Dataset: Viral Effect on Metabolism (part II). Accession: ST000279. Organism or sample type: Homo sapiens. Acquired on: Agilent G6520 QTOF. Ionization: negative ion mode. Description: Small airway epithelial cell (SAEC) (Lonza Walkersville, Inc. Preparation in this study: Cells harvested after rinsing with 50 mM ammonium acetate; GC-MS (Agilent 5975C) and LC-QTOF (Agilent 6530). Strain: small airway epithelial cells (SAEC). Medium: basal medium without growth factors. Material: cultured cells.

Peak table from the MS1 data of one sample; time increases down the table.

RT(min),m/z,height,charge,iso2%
4.26,171.103,2.3e3,-,-
4.26,509.348,2.3e3,-,-
4.26,165.023,1.7e3,-,-
4.26,462.278,1.3e3,-,-
4.27,344.993,1.5e3,-,-
4.27,419.241,1.2e3,-,-
4.32,132.013,2.3e3,-,-
4.32,176.984,2.1e3,-,-
4.32,307.019,1.7e3,-,-
4.34,194.987,1.7e3,-,-
4.34,282.252,1.7e3,-,-
4.34,279.233,1.5e3,-,-
4.34,195.047,1.5e3,-,-
4.34,269.045,1.3e3,-,-
4.36,443.085,1.6e3,-,-
4.36,459.312,1.4e3,-,-
4.36,125.010,1.3e3,-,-
4.37,250.039,1.4e3,-,-
4.37,457.105,1.2e3,-,-
4.39,352.036,1.8e3,-,-
4.39,369.103,1.5e3,-,-
4.39,391.236,1.3e3,-,-
4.39,210.922,1.3e3,-,-
4.41,196.996,2.2e3,-,-
4.41,271.228,1.3e3,-,-
4.42,289.119,1.5e3,-,-
4.42,366.050,1.2e3,-,-
4.44,341.028,2.3e3,-,-
4.44,361.190,1.5e3,-,-
4.44,353.204,1.3e3,-,-
4.44,301.073,1.3e3,-,-
4.44,250.042,1.2e3,-,-
4.44,250.978,1.2e3,-,-
4.46,273.020,1.5e3,-,-
4.46,137.030,1.5e3,-,-
4.46,459.304,1.2e3,-,-
4.49,267.230,1.7e3,-,-
4.49,287.044,1.6e3,-,-
4.49,145.038,1.2e3,-,-
4.51,481.317,1.8e3,-,-
